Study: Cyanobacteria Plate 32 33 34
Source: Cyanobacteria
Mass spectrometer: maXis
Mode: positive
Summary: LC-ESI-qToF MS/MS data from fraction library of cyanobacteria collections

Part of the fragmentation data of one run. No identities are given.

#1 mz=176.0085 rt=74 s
116.0055|999,146.0070|724,106.9995|317,137.0006|210,125.0108|206,97.9926|92,117.0032|81,147.0039|76,118.0012|68,137.9978|47

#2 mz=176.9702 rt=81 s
116.0042|999,101.0022|460,146.0065|428,106.9989|248,125.0096|206,137.0017|147,117.0022|126,97.9928|101,126.0079|91,118.0014|84,146.9996|62,119.0163|57,108.9946|53,107.9942|51

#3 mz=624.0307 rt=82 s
622.0295|999,540.0037|111,455.9835|83,393.9733|79,477.9865|78,475.9913|63,289.9426|53,624.0383|52,558.0135|47,411.9877|44

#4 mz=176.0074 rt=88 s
116.0052|999,146.0070|710,106.9990|358,137.0016|186,125.0124|165,97.9944|128,101.0024|120,117.0034|119,148.0023|76,147.0054|60,138.9974|55,150.9503|51,108.9924|51,138.0019|48

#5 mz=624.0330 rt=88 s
622.0308|999,540.0104|118,393.9712|96,558.0178|64,541.0051|58,624.0404|58,475.9933|57,477.9825|49,331.9541|44,413.9742|42,353.9587|42,289.9434|41

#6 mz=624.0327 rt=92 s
622.0299|999,540.0110|205,475.9964|100,477.9897|73,455.9854|64,413.9773|54,558.0170|52,373.9692|41

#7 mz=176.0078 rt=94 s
116.0059|999,146.0070|810,106.9996|509,137.0011|380,125.0097|197,147.0061|160,101.0037|143,117.0054|135,97.9952|129,140.0153|105,148.0005|92,137.9995|91,138.0520|69,118.0007|62,129.9880|46

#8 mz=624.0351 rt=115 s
622.0295|999,540.0060|144,475.9899|92,393.9690|91,351.9625|73,395.9698|68,477.9854|66,455.9900|61,289.9423|53,541.0095|44,247.9305|41,558.0184|41

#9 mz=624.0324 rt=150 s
622.0295|999,540.0041|139,393.9733|111,475.9976|90,477.9839|89,331.9506|84,415.9662|72,411.9844|63,457.9813|60,413.9750|49,558.0214|41,288.9396|40

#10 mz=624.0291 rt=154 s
622.0284|999,540.0045|129,477.9891|71,475.9933|63,455.9797|54,311.9517|52,331.9550|51,393.9695|47,413.9792|44

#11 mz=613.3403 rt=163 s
613.3404|999,471.1746|63,184.0733|61,610.2877|40,240.1328|39,610.3848|37

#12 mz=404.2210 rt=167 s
152.0491|999,404.2207|587,135.0248|140,288.1353|119,153.0501|112,185.1114|90,402.2230|77,205.0903|72,105.0700|65,289.1437|60,220.0955|55,372.1912|52,386.2130|49,370.2323|45,384.2090|43,175.0641|41

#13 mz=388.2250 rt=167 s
152.0492|999,388.2280|459,386.2086|244,149.0241|102,235.1707|82,370.2215|79,386.2511|72,130.0687|65,386.1570|65,187.0058|59,368.1919|57,301.1384|56,246.0981|54,154.0450|49,369.1522|49,145.1013|49,133.0978|47,253.1508|44,153.0514|42

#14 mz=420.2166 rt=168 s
152.0488|999,420.2163|528,153.0513|72,288.1367|49,135.0223|46,154.0456|43,205.0852|42

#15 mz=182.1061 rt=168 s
180.0633|999,163.1330|858,182.1033|509,164.0318|496,137.0453|480,141.9590|361,165.0386|306,105.0677|240,101.1042|227,107.0712|207

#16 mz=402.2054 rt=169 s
152.0486|999,402.2054|665,105.0688|155,135.0216|110,154.0427|109,153.0523|79,185.1171|70,108.0877|61,175.1109|57,205.0888|57,217.1590|56,138.1293|54,107.0856|53,150.1065|53,129.0673|50,121.0993|49,180.0954|49,145.1040|46,157.1013|44,218.1611|44

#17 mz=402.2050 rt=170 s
152.0486|999,402.2029|523,105.0701|117,400.2632|98,135.0224|87,147.0823|83,288.1353|80,217.1562|79,289.1079|78,133.0985|71,135.0833|65,169.0911|64,205.0863|61,387.1496|61,151.0755|56,161.0959|51,261.1288|51,400.1656|47,292.0952|46,154.0754|43,215.0746|43,175.1138|42

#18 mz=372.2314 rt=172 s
152.0488|999,372.2319|287,354.2187|207,105.0709|92,135.0225|77,370.2047|54,355.2220|48,153.0515|44

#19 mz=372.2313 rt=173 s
152.0481|999,372.2318|423,354.2218|149,153.0515|63,105.0697|42

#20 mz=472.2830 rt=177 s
152.0483|999,472.2829|562,470.2396|80,135.0209|76,205.0860|75,154.0429|71,288.1380|58,105.0709|54,238.0877|53,266.2080|53,133.1038|53,153.0528|52,283.2408|46,470.3044|45,356.1999|41

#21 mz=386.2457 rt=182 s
188.0528|999,152.0486|818,205.0797|599,185.1641|401,386.2441|322,170.1168|283,213.1577|222,138.0914|194,154.1217|155,370.2330|150,189.0545|142,280.1687|112,374.1874|86,371.2446|84,105.0673|78,124.0743|78,100.1110|67,190.0651|61,121.0630|61,190.0458|60,354.2176|60,206.0825|59

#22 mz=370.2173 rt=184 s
152.0488|999,219.1753|477,105.0688|380,137.0959|208,109.1001|195,265.1340|114,103.0532|110,220.1746|91,145.0987|87,106.0732|84,135.0208|79,131.0838|74,153.0497|69,154.0450|69,174.0791|68,119.0866|53,125.0942|49,144.0795|47,149.1290|47,93.0710|44,121.0637|42,121.1024|41

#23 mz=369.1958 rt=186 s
369.1968|999,105.0699|237,152.0485|216,106.0729|91,265.1323|82,367.2394|79,137.0943|72,219.1736|65,175.0739|58,121.0643|55,229.1298|48,148.0737|44,109.0981|41,137.0436|40,159.1112|36,205.1739|35,149.0936|33,161.0914|31,321.1849|31

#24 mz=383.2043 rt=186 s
383.2050|999,170.1154|100,145.1020|74,151.1133|69,374.1898|67,105.0694|61,205.0800|59,381.2486|58,188.0496|57,202.0765|54,109.0642|51,151.0753|49,173.0805|47,280.1679|47,243.0884|45,137.0602|44,225.0746|44,185.1647|43,201.1513|43

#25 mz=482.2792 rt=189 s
482.2800|999,454.2850|275,258.1591|179,105.0692|98,333.1937|77,455.2913|68,184.1099|59,259.1619|59,231.1703|58,318.1994|54,480.2765|53,188.1073|50,479.2866|47,277.1697|44,434.2585|42,176.1096|42,256.1274|42,480.3662|41,213.1395|39,134.0987|37,319.1833|36,423.2543|35

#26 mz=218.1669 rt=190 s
218.1670|999,109.0990|115,134.9556|78,165.1612|70

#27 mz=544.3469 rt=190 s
544.3463|999,512.3181|259,513.3290|119,236.1479|109,137.0593|93,525.2427|85,203.1756|84,239.1366|81,277.1773|70,231.1714|67,184.0737|60,542.2892|60,111.0421|57,151.0830|53,144.1041|50

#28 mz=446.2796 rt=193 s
446.2802|999,342.2173|444,105.0693|244,420.2990|185,376.2024|133,343.2203|131,296.2101|100,272.1401|82,224.1770|76,421.3044|61,258.1589|57,299.2114|56,184.1131|52,193.0901|48,309.1038|48,418.2871|47,238.1562|45,444.3203|45,103.0522|44,164.1060|38,257.1975|37,297.2142|36

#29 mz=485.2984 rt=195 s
485.2969|999,456.3009|667,482.2765|530,454.2829|422,483.2816|324,457.3008|320,105.0689|319,258.1596|304,455.2897|213,349.2158|205,319.1844|173,334.1947|173,362.2226|145,188.1100|135,276.1757|127,216.1046|125,335.2169|124,236.1455|118,460.2795|118,215.1545|117,272.1750|115,161.1099|114

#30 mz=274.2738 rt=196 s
274.2738|999,149.0724|55

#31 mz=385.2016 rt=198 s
385.2013|999,117.0690|84,252.1374|74,121.0643|71,105.0713|66,134.0935|51,183.0593|45,136.9746|44

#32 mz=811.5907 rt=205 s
811.5905|999,356.2340|41,809.4411|27,152.0502|20,361.2243|20,274.2712|19,396.7609|18

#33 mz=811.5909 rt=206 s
811.5894|999,356.2365|90,152.0482|55,184.0719|40,809.6311|36

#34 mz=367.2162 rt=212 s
367.2156|999,236.1433|397,105.0688|323,106.0739|140,237.1409|128,144.0775|69,365.2526|56,158.1020|45,159.0790|40,132.0797|39,327.7323|38

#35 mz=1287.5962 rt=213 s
655.2949|999,656.2993|363,633.3116|170,634.3149|124,657.3011|80,539.2402|48,1287.5957|42

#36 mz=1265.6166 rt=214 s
633.3122|999,634.3163|346,539.2294|142,244.2036|130,249.1586|90,605.3105|85,587.3079|84,655.2924|78,431.2642|78,635.3141|78,267.1750|68,1265.6111|67,361.2507|65,540.2401|64,344.1072|62,400.1266|61,239.1780|60,274.2156|59,598.2893|54,284.2008|53,215.1789|51,256.2046|51

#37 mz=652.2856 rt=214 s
633.3117|999,634.3130|421,235.2058|240,412.1213|210,423.1081|203,244.2048|170,312.0788|167,539.2363|167,615.2980|163,327.2529|155,267.1719|141,145.0507|137,417.1219|137,560.2112|132,217.1944|127,163.0609|94,257.2000|94,304.1134|94,309.2482|91,597.2883|87,303.0770|87,635.3155|86

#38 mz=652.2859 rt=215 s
633.3132|999,634.3127|342,423.1134|333,560.2065|302,412.1216|295,635.3285|274,95.0839|231,605.3174|215,235.2045|205,327.2501|205,411.1505|201,217.1933|200,309.2530|180,256.2068|177,539.2264|168,570.2808|164,245.0797|154,267.1716|154,337.1152|152,597.2891|146,239.1782|144,274.2107|144

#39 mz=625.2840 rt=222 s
625.2830|999,622.0280|238,393.1031|125,623.0298|119,382.1071|117,367.0922|103,381.1364|101,226.0793|71,193.0577|65,283.0741|53,605.3093|53,323.0960|50,289.9411|46,239.0661|46,282.0687|41,210.0602|40,622.7773|36,180.0527|35,469.2475|32,245.9342|31,530.1954|31,274.9255|31

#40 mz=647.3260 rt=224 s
647.3254|999,605.3259|96,603.2894|61,507.3106|45,325.1016|43,604.3198|42,184.0722|40,121.1048|37,645.3036|35,137.1346|34,619.3290|33,172.1010|31

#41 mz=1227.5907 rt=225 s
625.2839|999,626.2884|320,625.3389|274,603.3025|242,604.3047|101,605.2983|80,1227.5786|79,627.2900|74,252.2294|61,607.3328|55,267.1702|51

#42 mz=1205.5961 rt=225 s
603.3018|999,604.3041|332,585.2919|155,267.1756|147,625.2812|146,509.2244|136,605.3047|129,328.0752|79,104.1048|77,284.0894|77,274.2152|76,274.1018|75,284.2120|75,586.2930|72,239.1802|68,256.2024|68,369.1021|68,244.2084|66,511.2393|65,575.3019|63,387.1143|60,441.1620|59

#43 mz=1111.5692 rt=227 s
625.2836|999,626.2903|400,509.2724|234,627.2956|192,510.2750|98,605.3082|62,604.3058|59,511.2703|57,504.3121|55,647.3317|54,603.3184|52,258.1056|46

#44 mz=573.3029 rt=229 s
573.3013|999,155.0642|89,105.0721|44

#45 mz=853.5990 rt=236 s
437.1935|999,438.1975|336,853.5984|201,439.2020|62

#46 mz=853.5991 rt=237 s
437.1932|999,438.1972|366,853.6038|171,439.1996|80

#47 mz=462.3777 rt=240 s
462.3788|999,236.1483|314,430.3543|146,237.1517|59,431.3560|48,218.1356|45,145.1036|36,144.1021|32,105.0679|26,260.0061|25,248.1541|24

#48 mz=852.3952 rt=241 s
437.1908|999,438.1959|238,439.1944|143,245.1338|80,217.1347|71,848.4504|44

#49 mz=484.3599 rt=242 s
484.3590|999,397.2923|897,398.2944|202,381.2962|190,236.1446|58,481.3082|57,184.0746|49,482.3485|43,382.3064|41,443.7175|39

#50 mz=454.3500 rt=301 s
454.3496|999,367.2834|547,116.0683|423,351.2870|279,452.3087|203,172.1005|187,380.3133|181,368.2842|134,398.3331|126

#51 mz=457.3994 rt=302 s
457.3989|999,158.0823|151,455.3517|148,116.0708|96,454.3442|92,398.3290|91,367.2802|86,380.3067|71,167.0424|71,351.2919|68,368.2838|61,148.1050|52,369.2891|51,155.0825|45

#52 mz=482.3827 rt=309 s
482.3833|999,480.3394|111,479.3017|70,133.0975|51

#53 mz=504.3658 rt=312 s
504.3667|999,417.2988|338,418.3020|172,401.3025|140,419.1746|59,287.1612|57,501.2949|53,418.3399|48,458.1609|47,184.0748|47,479.1703|44,502.3172|38

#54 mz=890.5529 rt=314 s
890.5520|999,886.5982|102,568.3365|66,234.1948|57,184.0734|52

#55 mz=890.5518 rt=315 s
890.5482|999,886.5991|141,887.6027|59,885.5922|44

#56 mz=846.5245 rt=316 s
846.5248|999,842.5740|93,843.5772|82,518.3234|60,520.3234|56,459.2445|46,323.1808|38,839.0073|38,844.5867|29,183.0947|28,133.0907|27,371.1566|27,165.0913|26

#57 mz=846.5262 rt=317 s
846.5257|999,843.5742|57,842.5648|36,184.0753|28,147.0776|26,234.1916|26,825.5769|24,460.2607|23,380.3126|20,518.3203|20,459.2511|20,133.0829|17,841.9103|16,104.1032|15,844.3149|15,185.0796|15

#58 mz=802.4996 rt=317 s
802.4994|999,799.5529|61,798.5529|54,184.0777|26,234.1987|25,800.5256|24,458.2225|23,271.1495|21,303.1476|18,797.5533|16

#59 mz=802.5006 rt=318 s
802.4997|999,798.5430|83,799.5439|56,782.5134|21,800.5366|21,280.2206|19,200.0969|19,234.1949|14,233.1884|14,799.8742|13

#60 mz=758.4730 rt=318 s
758.4738|999,754.5219|55,133.0878|34,287.1501|33,755.5286|28,371.1594|19,756.5217|16

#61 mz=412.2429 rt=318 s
412.2431|999,371.1642|261,372.1644|145,409.7365|123,232.1259|115,410.2256|103,165.0914|91,147.0752|84,133.0849|69,289.0519|57,177.1129|55

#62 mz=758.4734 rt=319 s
758.4732|999,754.5154|62,755.5239|25,737.4952|17,243.1190|12

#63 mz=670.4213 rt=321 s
670.4214|999,667.4738|21,271.1497|18,171.0605|15
